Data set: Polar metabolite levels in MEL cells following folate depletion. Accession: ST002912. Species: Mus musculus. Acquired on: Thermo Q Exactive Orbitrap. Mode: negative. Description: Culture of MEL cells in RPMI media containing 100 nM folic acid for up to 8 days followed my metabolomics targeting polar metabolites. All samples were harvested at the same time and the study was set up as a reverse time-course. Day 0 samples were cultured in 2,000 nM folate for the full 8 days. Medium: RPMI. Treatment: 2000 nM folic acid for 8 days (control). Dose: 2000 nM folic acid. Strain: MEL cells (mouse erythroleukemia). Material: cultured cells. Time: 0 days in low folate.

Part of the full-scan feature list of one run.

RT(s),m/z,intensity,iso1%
419,275.998,5.8e4,-
419,221.025,5.4e4,-
419,134.865,5.1e4,-
419,173.001,3.2e4,-
419,125.036,3.0e4,-
419,175.996,2.9e4,-
419,250.040,2.8e4,-
419,254.150,2.5e4,-
419,158.971,2.4e4,-
420,99.007,4.0e5,-
420,135.971,3.3e5,-
420,417.573,6.0e4,-
420,158.083,5.1e4,-
420,149.035,3.6e4,-
423,234.984,7.5e4,-
423,246.982,2.9e4,-
423,276.995,2.8e4,-
423,402.062,2.6e4,-
423,176.984,2.5e4,-
425,132.868,8.0e4,-
425,103.957,5.7e4,-
425,149.945,5.6e4,-
425,143.047,4.6e4,-
425,143.992,3.3e4,-
425,240.965,2.5e4,-
427,217.084,3.5e5,11
427,116.072,3.2e5,-
427,201.026,2.9e5,16
427,156.991,1.3e5,-
427,234.977,4.6e4,-
427,231.979,3.8e4,-
427,296.075,3.1e4,-
427,277.182,2.5e4,-
430,100.004,5.3e5,-
430,292.032,5.3e5,-
430,132.982,4.7e5,-
430,322.115,5.3e4,-
430,201.114,4.2e4,-
430,227.093,4.1e4,-
432,279.063,4.3e5,-
432,72.993,3.7e5,-
432,319.079,2.6e5,-
432,213.013,1.6e5,-
432,129.033,1.3e5,-
432,210.039,9.1e4,-
432,324.035,7.0e4,-
432,280.044,6.6e4,-
432,342.046,6.5e4,-
432,232.021,5.9e4,-
432,300.018,4.8e4,-
432,173.082,4.7e4,-
432,127.077,3.8e4,-
434,187.073,4.4e5,-
434,150.018,3.7e5,-
434,111.020,3.5e5,-
434,116.036,3.1e5,-
434,347.038,2.7e5,-
434,171.067,2.3e5,-
434,134.050,2.0e5,-
434,128.031,1.8e5,-
434,137.036,1.6e5,-
434,384.062,1.6e5,-
434,175.062,1.5e5,-
434,147.947,1.5e5,-
434,208.029,1.4e5,-
434,344.041,1.4e5,-
434,259.130,1.3e5,-
434,189.041,1.3e5,-
434,207.052,1.1e5,-
434,74.025,1.0e5,-
434,254.029,9.8e4,-
434,176.003,9.3e4,-
434,272.027,8.4e4,-
434,126.020,8.0e4,-
434,221.082,7.9e4,-
434,233.078,7.6e4,-
434,271.043,7.3e4,-
434,368.031,7.1e4,-
434,189.077,6.9e4,-
434,283.079,6.5e4,-
434,104.036,6.2e4,-
434,379.017,5.7e4,-
434,103.040,4.4e4,-
434,169.088,4.2e4,-
436,123.902,4.9e5,-
436,136.041,2.9e5,-
436,113.036,2.6e5,-
436,146.966,2.5e5,-
436,114.936,2.2e5,-
436,140.987,1.7e5,-
436,280.070,1.2e5,-
436,187.025,1.1e5,-
436,183.987,1.0e5,-
436,219.015,9.6e4,-
436,121.082,9.3e4,-
436,275.998,9.2e4,-
436,367.053,8.3e4,-
436,154.943,8.1e4,-
436,214.833,6.5e4,-
436,137.004,5.4e4,-
